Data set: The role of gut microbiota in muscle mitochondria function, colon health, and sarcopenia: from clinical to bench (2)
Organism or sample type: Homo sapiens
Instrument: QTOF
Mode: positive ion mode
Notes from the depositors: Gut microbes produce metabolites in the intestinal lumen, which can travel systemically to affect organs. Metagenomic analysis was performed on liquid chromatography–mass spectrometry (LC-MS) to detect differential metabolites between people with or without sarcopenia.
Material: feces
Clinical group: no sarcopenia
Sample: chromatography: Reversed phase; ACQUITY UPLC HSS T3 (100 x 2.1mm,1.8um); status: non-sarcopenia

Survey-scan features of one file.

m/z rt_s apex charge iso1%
282.3 488 3.2e2 - -
478.2 489 4.0e2 - -
299.3 489 3.8e2 - -
497.2 490 1.0e3 - -
569.2 491 1.1e3 - -
394.2 491 7.0e2 - -
1083.4 491 1.5e3 1 62
108.0 491 5.5e2 - -
563.2 491 4.0e2 - -
286.2 493 4.0e2 - -
110.1 493 7.2e2 - -
158.0 493 6.3e2 - -
518.1 493 6.2e2 - -
241.0 493 3.2e2 - -
319.2 494 1.0e3 - -
180.1 494 7.3e2 - -
123.0 494 5.0e2 - -
470.1 494 3.5e2 - -
295.2 495 3.7e2 - -
297.2 495 1.3e3 1 21
418.4 495 9.7e2 - -
867.5 497 1.2e3 1 35
473.2 497 8.8e2 - -
516.2 497 5.1e2 - -
489.2 497 4.7e2 - -
475.3 497 3.1e2 - -
929.5 498 9.0e2 1 78
339.3 498 8.1e2 - -
945.4 498 3.3e2 - -
410.3 498 1.2e3 1 29
81.0 498 3.1e2 - -
458.3 499 6.3e2 - -
829.6 499 4.2e2 - -
805.6 500 1.3e3 1 46
373.3 500 4.9e2 - -
519.3 500 3.8e2 - -
429.2 501 7.0e2 - -
830.6 501 4.9e2 - -
424.3 501 3.4e2 - -
461.3 501 1.3e3 - -
